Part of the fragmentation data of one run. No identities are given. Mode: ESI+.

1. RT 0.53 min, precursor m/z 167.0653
mz, rel_int
103.0527, 74
105.0386, 62
109.0624, 58
113.0206, 56
120.0590, 68
120.0797, 1000
121.0604, 125
121.0833, 151
125.9852, 95
145.0144, 64
150.0568, 72
156.0443, 66
164.0565, 74
167.0670, 837

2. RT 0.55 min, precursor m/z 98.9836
mz, rel_int
80.9749, 31
87.0105, 73
88.0092, 68
98.9836, 1000

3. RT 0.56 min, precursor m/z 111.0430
mz, rel_int
82.0151, 61
87.0052, 127
89.0017, 64
97.9801, 52
105.0023, 55
111.0421, 1000

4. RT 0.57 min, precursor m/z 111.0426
mz, rel_int
81.0741, 28
87.0035, 171
96.0106, 101
111.0439, 1000

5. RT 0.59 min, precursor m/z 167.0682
mz, rel_int
84.9573, 61
102.9692, 130
105.0329, 56
120.0779, 445
121.0270, 84
123.0764, 74
125.0592, 77
137.0229, 66
140.0358, 74
141.0231, 54
141.0930, 51
151.0934, 66
156.9624, 72
167.0671, 1000

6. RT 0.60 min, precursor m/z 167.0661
mz, rel_int
84.9582, 117
105.9650, 78
109.0643, 63
120.0820, 117
122.0595, 72
137.0224, 90
139.0326, 139
156.9559, 69
167.0670, 1000

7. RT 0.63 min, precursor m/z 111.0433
mz, rel_int
79.0005, 93
82.0700, 40
87.0064, 78
95.0411, 88
98.0050, 56
99.0022, 71
111.0433, 1000

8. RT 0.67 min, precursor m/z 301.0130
mz, rel_int
108.0664, 97
113.0683, 88
169.0617, 95
185.0806, 131
186.0922, 448
204.0320, 109
220.1217, 70
221.0593, 1000
222.0631, 147
223.0577, 333
244.1467, 69
261.0664, 78
282.1331, 69
301.0164, 251

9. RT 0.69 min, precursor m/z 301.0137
mz, rel_int
102.0898, 71
157.0869, 109
170.0625, 71
185.0813, 102
186.0881, 323
204.0322, 107
207.0300, 105
221.0594, 1000
222.0550, 136
223.0572, 328
239.1045, 59
270.1286, 59
283.1396, 73
299.1295, 121

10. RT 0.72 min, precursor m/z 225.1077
mz, rel_int
111.0788, 90
119.0812, 75
123.1116, 72
124.9701, 84
133.9250, 78
136.9492, 102
149.0568, 126
156.0235, 90
160.9496, 72
179.0893, 81
201.9341, 84
207.0605, 96
213.0338, 87
225.1089, 1000

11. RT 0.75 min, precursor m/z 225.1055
mz, rel_int
90.9501, 622
121.1025, 644
125.0338, 577
170.9781, 755
179.0426, 1000
184.9872, 600
186.0714, 822
191.0921, 644
192.0616, 667
195.0475, 800
206.0767, 555
209.0920, 711
209.1449, 733
218.9716, 800

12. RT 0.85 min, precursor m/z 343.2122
mz, rel_int
156.9987, 22
181.0524, 28
181.0845, 180
183.0971, 1000
184.1009, 137
297.0459, 20

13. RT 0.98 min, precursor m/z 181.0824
mz, rel_int
83.0483, 29
108.9519, 27
112.9558, 27
123.0441, 45
136.0725, 30
137.0589, 26
138.8259, 26
141.9557, 114
144.9998, 31
159.0350, 28
159.9616, 34
165.0918, 54
166.0631, 42
181.0825, 1000

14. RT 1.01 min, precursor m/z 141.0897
mz, rel_int
78.9514, 65
81.0704, 94
95.0244, 85
95.0865, 71
97.0633, 1000
108.0360, 91
112.0759, 78
112.9545, 60
116.9630, 58
118.0411, 58
119.0323, 62
123.0731, 71
127.0515, 91
141.0897, 438

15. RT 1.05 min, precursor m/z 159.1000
mz, rel_int
83.0848, 48
97.0640, 457
98.0675, 60
99.0827, 167
117.9795, 42
123.0816, 146
125.0046, 98
128.9482, 126
131.0525, 64
141.0895, 1000
142.0832, 42
146.0566, 48
148.0449, 57
159.1020, 147

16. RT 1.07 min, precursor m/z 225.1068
mz, rel_int
143.9293, 67
145.0866, 76
148.9289, 91
152.0752, 76
155.0509, 107
158.9632, 110
177.0650, 79
178.0832, 73
181.0522, 67
203.0529, 88
210.9355, 67
213.0627, 85
223.1267, 67
225.1084, 1000

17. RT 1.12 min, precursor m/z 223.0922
mz, rel_int
153.9762, 56
158.9776, 94
159.0672, 90
180.9502, 76
204.0731, 108
206.0818, 76
223.0949, 1000

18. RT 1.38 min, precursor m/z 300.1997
mz, rel_int
81.0652, 85
133.0882, 162
137.0642, 145
171.0083, 96
177.1105, 77
196.9009, 71
211.0929, 71
235.0543, 88
242.0580, 88
283.0338, 110
283.0833, 79
283.1727, 1000
284.1810, 186
286.1068, 82

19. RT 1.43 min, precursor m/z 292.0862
mz, rel_int
119.0474, 57
123.0425, 492
139.0013, 78
139.0378, 1000
140.0433, 84
141.0441, 57
143.0503, 58
147.0431, 252
153.0553, 64
165.0521, 315
179.0697, 60
189.0496, 78
207.0668, 96
249.0730, 57

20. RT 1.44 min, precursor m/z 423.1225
mz, rel_int
123.0456, 247
139.0354, 346
140.0364, 140
165.0513, 202
183.1039, 123
197.0502, 110
223.0913, 993
223.1266, 147
225.0644, 123
225.1067, 397
291.0863, 1000
313.2212, 113
354.0504, 113
357.1986, 137

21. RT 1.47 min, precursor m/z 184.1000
mz, rel_int
89.9392, 129
93.0690, 172
97.0640, 165
99.0472, 129
100.9432, 165
123.0793, 144
125.0580, 597
137.0946, 243
141.9565, 1000
147.0770, 119
155.1012, 132
159.9684, 544
161.9783, 116
165.0911, 544

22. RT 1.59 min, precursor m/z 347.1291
mz, rel_int
153.0546, 120
154.0608, 157
170.0575, 40
178.1187, 46
185.0075, 46
185.0564, 52
185.0807, 1000
186.0806, 127
247.1272, 34
254.0968, 37
270.0763, 41
284.1650, 37
345.0544, 34
345.1536, 44

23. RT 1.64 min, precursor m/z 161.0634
mz, rel_int
113.9602, 119
115.0412, 101
115.0764, 65
126.0433, 98
129.0348, 85
130.0248, 72
134.0593, 59
135.0506, 101
139.0331, 62
142.0907, 49
146.9444, 44
161.0637, 1000

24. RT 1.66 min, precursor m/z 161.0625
mz, rel_int
128.9542, 90
129.9431, 51
130.0200, 87
135.0506, 93
138.0421, 96
139.1507, 54
143.0442, 61
161.0627, 1000

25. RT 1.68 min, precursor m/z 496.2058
mz, rel_int
118.0852, 108
131.1689, 128
137.0515, 101
139.0418, 330
170.0526, 182
185.0785, 1000
186.0836, 125
217.1184, 101
227.0894, 135
241.0668, 111
281.0954, 178
283.1398, 138
295.1104, 111
455.1536, 98

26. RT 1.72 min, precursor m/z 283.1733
mz, rel_int
89.0592, 1000
133.0849, 787
153.9800, 58
177.1033, 207
195.1309, 84
199.0450, 62
211.0718, 58
212.0159, 72
225.0825, 133
265.1525, 56
266.1509, 66
267.1595, 82
270.1596, 56
283.1723, 520

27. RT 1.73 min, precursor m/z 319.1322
mz, rel_int
85.0401, 78
123.0419, 61
127.0297, 66
147.0808, 74
159.0041, 57
160.0725, 53
185.0764, 53
198.0329, 64
261.0951, 68
261.1314, 199
291.0844, 83
303.1430, 117
304.9175, 81
319.1352, 1000

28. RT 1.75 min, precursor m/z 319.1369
mz, rel_int
141.0885, 60
151.0727, 73
152.9016, 65
182.0692, 67
185.0766, 112
195.0570, 65
209.0877, 75
222.0615, 62
229.0910, 62
244.0751, 69
261.1373, 62
281.1037, 91
303.1363, 69
319.1365, 1000

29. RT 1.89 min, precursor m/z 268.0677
mz, rel_int
125.0620, 464
131.9733, 447
149.0655, 536
154.0675, 447
177.0172, 429
178.0529, 679
181.0306, 429
181.0837, 464
185.0791, 875
235.9908, 875
249.1085, 714
249.1468, 1000
258.9853, 447
259.0576, 661

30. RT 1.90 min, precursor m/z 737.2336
mz, rel_int
124.9916, 63
185.0796, 306
268.0260, 77
285.0017, 60
351.1078, 88
498.1476, 1000
498.6532, 715
499.1488, 225
499.6509, 130
501.1555, 84
502.1506, 71
517.1251, 183
518.1277, 80
533.1096, 74

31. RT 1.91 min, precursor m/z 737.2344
mz, rel_int
185.0801, 357
187.0613, 85
259.0679, 144
293.0711, 83
301.0526, 91
351.0929, 107
403.0858, 94
419.0686, 83
498.1533, 1000
499.1513, 296
500.1426, 104
501.1531, 154
517.1190, 509
535.1410, 109

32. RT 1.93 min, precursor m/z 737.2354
mz, rel_int
185.0813, 166
233.0479, 55
259.0657, 82
268.0674, 71
315.0944, 63
317.1328, 67
351.1163, 53
356.0761, 58
385.0848, 58
497.6652, 54
498.1491, 1000
499.1515, 149
501.1648, 135
517.1196, 123

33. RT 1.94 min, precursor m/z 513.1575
mz, rel_int
167.0692, 65
185.0804, 109
227.0910, 82
251.1198, 109
252.1370, 73
261.1540, 55
267.1187, 61
279.1225, 58
283.1493, 74
297.1258, 76
325.1612, 65
409.2496, 80
446.1465, 86
513.1595, 1000

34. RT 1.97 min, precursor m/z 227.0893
mz, rel_int
135.0430, 188
136.0539, 162
139.0616, 156
151.1147, 188
153.0817, 159
163.0396, 194
166.0620, 201
167.0715, 1000
178.0610, 309
184.0731, 198
195.0663, 226
209.0792, 809
216.0604, 363
227.0892, 583

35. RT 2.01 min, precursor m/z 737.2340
mz, rel_int
153.0523, 29
185.0789, 180
219.0163, 33
259.0632, 43
315.1029, 26
351.0988, 45
403.0955, 31
427.0877, 41
498.1487, 1000
498.6510, 379
499.1534, 142
500.1472, 42
517.1244, 81
518.1240, 25

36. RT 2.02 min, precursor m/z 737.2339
mz, rel_int
153.0523, 43
185.0817, 129
186.0879, 37
259.0691, 61
268.0679, 65
295.0468, 51
403.0974, 47
406.1151, 52
498.1512, 1000
498.6532, 450
499.1547, 115
500.1472, 72
517.1224, 138
535.1277, 46

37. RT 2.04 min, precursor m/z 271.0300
mz, rel_int
92.0483, 110
108.0429, 97
109.0468, 38
115.0317, 55
156.0108, 1000
171.0802, 45
173.0932, 47
181.0799, 52
188.0522, 52
190.0543, 41
242.0439, 41
261.0348, 39
269.1511, 47
271.0314, 455

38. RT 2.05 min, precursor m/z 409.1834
mz, rel_int
214.0799, 26
221.1106, 26
222.0700, 28
223.0821, 27
224.0013, 26
233.0621, 31
275.0540, 29
298.0274, 27
321.1190, 71
357.3994, 32
365.1444, 200
371.2090, 29
391.1921, 27
409.1838, 1000

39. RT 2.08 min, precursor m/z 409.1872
mz, rel_int
151.0785, 28
223.0942, 27
260.1214, 24
275.1232, 34
277.1541, 24
351.2095, 25
365.1484, 32
391.1939, 132
392.1862, 31
394.8225, 33
406.6777, 33
407.1367, 41
407.1888, 55
409.1833, 1000

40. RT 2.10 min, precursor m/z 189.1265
mz, rel_int
113.9622, 85
123.0822, 54
124.0846, 120
131.0760, 60
135.0567, 76
147.1149, 145
148.0757, 85
153.0940, 57
156.1015, 170
158.0585, 101
171.1229, 85
189.1246, 1000

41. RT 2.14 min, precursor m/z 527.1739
mz, rel_int
156.0110, 39
189.1055, 37
220.0512, 40
220.0697, 75
267.0795, 50
269.1345, 53
271.0269, 84
281.1378, 67
283.1473, 115
329.0817, 54
465.1814, 57
494.8671, 41
525.2259, 35
527.1740, 1000

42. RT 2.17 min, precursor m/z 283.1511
mz, rel_int
97.0656, 38
122.0323, 40
131.0986, 53
140.0394, 31
169.0907, 48
183.1103, 33
184.1184, 29
204.0982, 30
205.1213, 64
265.1377, 191
267.1573, 51
280.9995, 33
281.1363, 67
283.1525, 1000

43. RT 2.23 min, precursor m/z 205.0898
mz, rel_int
139.0611, 75
143.0830, 26
149.0884, 34
161.0649, 88
163.0272, 34
169.1246, 49
174.0668, 30
177.1284, 26
179.0673, 26
183.0771, 372
185.0390, 34
194.0629, 29
201.0033, 29
205.0899, 1000

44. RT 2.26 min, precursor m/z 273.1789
mz, rel_int
101.0333, 188
113.0582, 153
118.0890, 108
143.0266, 121
158.0040, 124
160.0618, 146
163.0823, 118
167.0655, 96
207.0800, 105
224.0150, 96
229.0732, 96
252.0709, 134
266.9897, 99
273.1787, 1000

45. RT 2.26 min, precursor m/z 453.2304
mz, rel_int
125.0308, 42
167.0708, 126
267.7817, 53
267.9829, 43
268.0764, 78
281.1357, 55
299.0771, 48
365.1479, 48
409.1753, 104
410.1674, 45
435.2194, 296
436.2311, 62
451.2083, 90
453.2314, 1000

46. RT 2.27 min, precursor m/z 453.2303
mz, rel_int
123.0753, 56
167.0751, 80
225.1078, 74
245.9740, 56
265.0995, 67
267.1623, 108
309.2118, 52
391.1844, 66
403.1527, 55
409.1625, 85
435.2253, 270
436.2223, 136
451.2072, 96
453.2319, 1000

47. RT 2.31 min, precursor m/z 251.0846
mz, rel_int
98.9799, 204
130.0701, 184
131.0838, 197
139.1137, 190
191.0666, 190
193.0631, 360
205.0785, 211
213.0428, 197
218.0677, 225
220.0749, 177
227.0662, 225
235.0927, 422
249.1308, 177
251.0829, 1000

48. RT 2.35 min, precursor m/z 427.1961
mz, rel_int
85.0288, 140
167.1019, 129
177.1152, 96
181.0505, 104
184.0713, 562
187.0536, 110
193.0797, 140
197.1272, 107
265.0988, 121
265.1439, 1000
266.1479, 252
357.1472, 99
361.1918, 104
425.2184, 230

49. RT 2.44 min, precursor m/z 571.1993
mz, rel_int
156.0090, 475
177.0536, 55
181.0491, 679
199.0570, 84
285.0204, 1000
286.0219, 163
287.0129, 360
324.1480, 61
325.0807, 58
325.1561, 159
343.0999, 128
370.0445, 56
477.7276, 60
571.1941, 471

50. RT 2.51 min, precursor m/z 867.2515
mz, rel_int
156.0109, 245
157.0139, 38
249.1082, 104
251.1187, 22
267.1219, 108
268.1242, 25
285.0194, 1000
286.0219, 141
287.0163, 199
605.2250, 47
621.1746, 22

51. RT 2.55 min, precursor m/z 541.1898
mz, rel_int
151.0392, 80
181.0491, 76
235.0924, 37
267.1516, 43
281.1326, 78
282.1398, 41
299.1480, 52
309.1473, 36
329.0814, 49
397.1507, 50
479.1887, 55
481.1762, 34
539.2699, 39
541.1906, 1000

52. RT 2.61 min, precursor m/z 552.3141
mz, rel_int
86.0928, 98
110.0704, 129
143.1182, 65
156.0746, 358
181.0472, 151
219.0992, 58
249.1103, 144
269.1626, 93
283.1545, 60
284.1735, 68
291.1147, 57
323.1441, 84
549.1692, 55
552.3143, 1000

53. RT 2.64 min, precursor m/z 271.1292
mz, rel_int
95.0834, 592
133.0966, 796
159.0677, 653
161.0571, 755
191.1407, 551
210.0524, 714
216.0541, 837
219.0981, 571
224.1706, 592
232.0499, 633
249.1214, 776
253.0986, 1000
253.1322, 776
253.1794, 714

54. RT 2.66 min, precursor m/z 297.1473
mz, rel_int
133.0651, 79
194.0732, 89
211.0732, 246
219.0822, 118
223.0739, 171
223.1136, 95
233.0992, 125
237.0886, 476
251.1388, 119
261.1264, 246
279.1387, 1000
280.1407, 279
295.1535, 107
297.1498, 511

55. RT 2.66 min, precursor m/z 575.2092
mz, rel_int
167.0679, 62
181.0502, 39
249.1116, 104
251.1273, 26
268.1199, 25
297.1540, 25
335.1340, 26
341.0908, 31
417.1660, 41
506.1751, 51
506.6881, 32
572.2133, 42
573.2855, 26
575.2103, 1000

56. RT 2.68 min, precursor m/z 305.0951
mz, rel_int
93.0742, 397
95.0818, 658
151.1090, 658
159.0808, 863
163.0288, 493
167.1039, 945
175.1494, 397
181.0491, 1000
187.0578, 575
188.0990, 534
192.1136, 425
249.1110, 644
267.2027, 493
303.1787, 575

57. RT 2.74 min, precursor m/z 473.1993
mz, rel_int
130.0452, 30
133.0471, 28
203.0547, 30
217.0855, 30
230.0655, 25
249.0741, 33
249.1115, 27
267.0883, 26
267.1584, 29
297.1464, 59
311.1445, 176
343.1358, 33
471.2077, 30
473.1979, 1000

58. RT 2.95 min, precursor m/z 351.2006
mz, rel_int
89.0582, 798
90.0631, 504
133.0864, 481
141.0828, 279
144.0740, 1000
155.1032, 558
166.0883, 721
177.1261, 326
188.1043, 636
310.0891, 643
332.1888, 357
333.1555, 302
349.1597, 1000
349.2308, 318

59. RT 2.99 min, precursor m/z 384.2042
mz, rel_int
89.0608, 20
133.0872, 30
144.0769, 45
166.0913, 40
181.0784, 13
188.1009, 28
195.1015, 12
213.1786, 13
221.1107, 18
232.1311, 23
293.1362, 12
381.7001, 50
382.2004, 36
384.2038, 1000

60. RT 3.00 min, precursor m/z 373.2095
mz, rel_int
89.0602, 534
133.0866, 234
144.0745, 1000
151.1066, 105
155.1034, 148
166.0874, 409
177.1109, 170
188.1017, 234
210.1135, 290
211.1705, 239
221.1377, 165
238.1490, 115
299.0873, 105
373.2088, 120

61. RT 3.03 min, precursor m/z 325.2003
mz, rel_int
97.0310, 70
103.0737, 64
124.0781, 55
124.9965, 64
133.0837, 90
171.0830, 69
177.1129, 61
181.0574, 58
181.1035, 54
195.0977, 58
291.1604, 60
323.1455, 104
323.1844, 370
325.1971, 1000

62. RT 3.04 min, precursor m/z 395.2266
mz, rel_int
89.0584, 1000
90.0611, 79
102.0671, 80
133.0844, 737
144.0758, 509
155.1001, 198
166.0892, 803
177.1110, 482
188.1021, 388
210.1140, 203
221.1340, 189
262.1580, 120
393.1840, 83
393.2260, 118

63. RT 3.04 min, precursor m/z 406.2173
mz, rel_int
89.0588, 61
133.0861, 18
135.1038, 13
166.0887, 17
177.1104, 40
188.1023, 38
210.1134, 57
232.1314, 25
278.0957, 16
372.1185, 14
395.2270, 23
403.7083, 91
404.2120, 28
406.2180, 1000

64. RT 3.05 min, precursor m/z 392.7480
mz, rel_int
89.0590, 1000
102.0680, 102
133.0845, 629
144.0747, 384
155.0999, 163
166.0870, 116
177.0892, 88
177.1122, 628
188.0999, 149
195.1024, 88
199.1260, 197
210.1175, 188
221.1403, 171
262.1534, 271

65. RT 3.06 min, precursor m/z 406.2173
mz, rel_int
89.0559, 38
133.0848, 30
144.0753, 35
166.0904, 25
177.1109, 26
188.1032, 51
210.1183, 26
232.1262, 26
376.1649, 24
381.6951, 31
395.2322, 27
403.7090, 45
404.2061, 35
406.2163, 1000

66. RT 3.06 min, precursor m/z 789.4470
mz, rel_int
89.0609, 20
131.0787, 18
133.0802, 23
229.0613, 16
297.1447, 34
315.1648, 28
393.0251, 17
423.2042, 17
447.2348, 19
496.1816, 23
499.1833, 18
785.4851, 28
786.4120, 16
789.4462, 1000

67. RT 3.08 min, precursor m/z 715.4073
mz, rel_int
167.0618, 22
177.0409, 21
177.1149, 21
181.0509, 23
285.1218, 19
317.1066, 19
325.2000, 22
353.1461, 19
353.2281, 49
368.2104, 37
381.0598, 28
383.2035, 41
391.2072, 21
715.4099, 1000

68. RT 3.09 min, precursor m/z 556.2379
mz, rel_int
106.0291, 221
124.0379, 195
137.0578, 103
147.1125, 84
250.0669, 270
268.0791, 810
289.1429, 127
306.1457, 78
325.1954, 89
353.1217, 71
382.7164, 71
553.3152, 1000
554.3207, 418
556.2367, 664

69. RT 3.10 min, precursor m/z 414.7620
mz, rel_int
89.0588, 1000
133.0846, 617
144.0773, 456
155.0953, 132
166.0902, 456
177.1145, 323
188.1029, 237
199.1265, 140
210.1161, 184
221.1369, 127
232.1272, 121
243.1593, 127
284.1609, 159
413.2158, 134

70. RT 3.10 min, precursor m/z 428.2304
mz, rel_int
89.0579, 87
133.0842, 48
144.0757, 51
166.0932, 38
177.1124, 24
188.1032, 48
232.0705, 45
232.1281, 29
417.2426, 39
425.2208, 26
425.7202, 97
426.2189, 62
426.2560, 27
428.2300, 1000

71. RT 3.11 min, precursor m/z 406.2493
mz, rel_int
80.0546, 337
89.0592, 785
90.0623, 73
102.0666, 343
124.0794, 396
133.0841, 1000
146.0938, 271
155.0965, 461
167.0686, 106
168.1066, 70
177.1124, 963
199.1268, 175
221.1364, 218
389.1891, 69

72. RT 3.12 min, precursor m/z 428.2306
mz, rel_int
89.0600, 71
133.0869, 274
144.0779, 92
147.0390, 66
163.0356, 57
166.0892, 96
177.1128, 79
210.1125, 63
395.2476, 58
417.2350, 94
417.7472, 83
425.7242, 189
426.2215, 89
428.2307, 1000

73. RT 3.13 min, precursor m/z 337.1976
mz, rel_int
95.0808, 36
99.0435, 49
159.0770, 42
167.1003, 36
175.0740, 30
180.0900, 50
194.1140, 29
195.0931, 29
214.1032, 46
225.0596, 31
250.0883, 32
329.1912, 30
335.1810, 137
337.1984, 1000

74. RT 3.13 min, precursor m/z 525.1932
mz, rel_int
155.0769, 90
180.0880, 119
181.0476, 1000
182.0518, 152
185.0744, 225
199.0602, 141
280.1281, 79
343.1026, 214
344.1127, 103
355.0800, 79
357.1270, 104
523.2355, 92
523.3089, 450
525.1960, 890

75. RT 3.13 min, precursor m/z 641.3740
mz, rel_int
125.1040, 33
233.1598, 58
312.0792, 35
323.1828, 58
325.1545, 46
325.1955, 154
353.2283, 36
444.9078, 39
453.1576, 37
466.0695, 37
471.7267, 40
639.1983, 33
639.3605, 76
641.3729, 1000

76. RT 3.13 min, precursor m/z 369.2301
mz, rel_int
89.0593, 227
102.0679, 87
124.0797, 143
133.0836, 154
155.1011, 73
167.0564, 59
177.1086, 146
211.1055, 62
215.1590, 70
220.0689, 59
221.1338, 67
349.1997, 173
350.1993, 62
367.2072, 1000

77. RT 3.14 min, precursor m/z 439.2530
mz, rel_int
89.0596, 1000
124.0804, 156
133.0844, 968
144.0750, 574
155.0982, 233
166.0880, 579
177.1113, 517
188.1031, 547
199.1243, 102
210.1171, 256
221.1385, 250
232.1287, 104
437.2159, 101
437.2482, 288

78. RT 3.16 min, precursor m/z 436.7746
mz, rel_int
80.0550, 133
89.0582, 869
133.0849, 1000
144.0769, 384
166.0891, 191
177.1119, 667
188.1037, 179
199.1220, 179
210.1070, 164
221.1418, 218
232.1288, 193
277.1025, 175
435.2088, 281
435.2325, 269

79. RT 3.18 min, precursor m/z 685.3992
mz, rel_int
95.0496, 31
133.1130, 23
136.0175, 22
181.0443, 33
205.0432, 23
265.1405, 35
361.1542, 31
383.2131, 32
453.2245, 23
682.4516, 35
683.3417, 21
683.3802, 22
683.4156, 31
685.3977, 1000

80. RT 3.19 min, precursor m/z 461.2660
mz, rel_int
89.0591, 1000
90.0620, 73
133.0845, 618
144.0771, 287
146.0979, 69
155.0985, 88
166.0894, 398
177.1113, 453
188.1032, 215
199.1343, 108
210.1146, 159
221.1394, 213
232.1277, 87
254.1415, 99

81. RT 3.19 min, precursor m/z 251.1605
mz, rel_int
99.0801, 132
125.0581, 97
133.0970, 102
151.0944, 79
160.0820, 70
173.1257, 84
193.1242, 67
203.0602, 72
209.0860, 67
230.0386, 100
230.0707, 67
233.1567, 79
241.0845, 81
251.1619, 1000

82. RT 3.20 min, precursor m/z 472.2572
mz, rel_int
89.0583, 115
133.0856, 27
166.0888, 47
188.0993, 46
210.1180, 53
232.1275, 45
254.1415, 57
461.2640, 88
461.7650, 49
469.2466, 94
469.7497, 110
470.2462, 41
470.7490, 31
472.2556, 1000

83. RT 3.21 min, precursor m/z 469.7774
mz, rel_int
89.0583, 606
133.0847, 715
166.0889, 598
177.1080, 376
188.1019, 409
210.1151, 754
221.1389, 316
232.1291, 510
254.1409, 233
276.1580, 306
461.2678, 810
461.7660, 264
467.2230, 350
467.2672, 1000

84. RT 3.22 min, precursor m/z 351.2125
mz, rel_int
125.0563, 17
195.0909, 30
199.0266, 17
235.0900, 27
243.1357, 19
245.1370, 17
277.1161, 36
293.1743, 41
312.0481, 16
333.1620, 30
333.1995, 78
334.2334, 31
349.1974, 161
351.2116, 1000

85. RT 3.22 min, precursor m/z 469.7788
mz, rel_int
89.0582, 326
102.0658, 229
133.0847, 1000
144.0764, 239
151.0627, 220
166.0832, 243
177.1089, 289
188.1008, 248
232.1296, 239
254.1422, 395
283.1486, 225
285.0958, 216
461.2644, 372
467.2556, 839

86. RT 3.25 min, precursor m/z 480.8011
mz, rel_int
89.0591, 1000
133.0843, 791
144.0771, 278
155.0983, 232
166.0905, 222
177.1106, 590
188.1031, 278
199.1262, 318
210.1169, 269
221.1348, 278
232.1256, 186
243.1548, 173
265.1652, 305
479.2648, 336

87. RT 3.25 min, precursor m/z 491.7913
mz, rel_int
89.0579, 532
133.0839, 1000
144.0764, 204
166.0890, 653
177.1088, 420
178.1128, 148
188.1042, 532
210.1154, 269
221.1399, 160
254.1414, 318
265.1587, 158
276.1498, 172
483.2792, 738
483.7768, 478

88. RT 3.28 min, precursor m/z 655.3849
mz, rel_int
89.0609, 39
137.0584, 39
319.1202, 37
335.2115, 38
347.1855, 38
349.2090, 57
367.2005, 50
497.1396, 43
644.3646, 43
652.3207, 65
652.8604, 55
653.2172, 39
653.3650, 80
655.3904, 1000

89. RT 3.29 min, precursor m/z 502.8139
mz, rel_int
80.0520, 91
87.0437, 99
89.0582, 918
122.0637, 91
133.0847, 1000
144.0742, 263
166.0889, 257
177.1115, 484
188.1037, 327
199.1247, 214
221.1387, 308
232.1306, 124
494.3000, 102
494.7952, 124

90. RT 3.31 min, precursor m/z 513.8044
mz, rel_int
87.0450, 245
89.0599, 1000
131.0689, 207
133.0864, 540
149.0923, 224
155.0983, 249
177.1114, 506
210.1215, 245
221.1386, 380
481.2240, 228
491.7609, 207
505.2895, 371
505.7898, 485
511.2756, 367

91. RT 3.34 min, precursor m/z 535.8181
mz, rel_int
89.0582, 948
102.0658, 323
133.0825, 707
166.0865, 323
188.1015, 970
210.1164, 336
232.1295, 466
254.1417, 319
524.8259, 302
525.3249, 336
527.3055, 686
527.8014, 453
533.2755, 410
535.8120, 1000
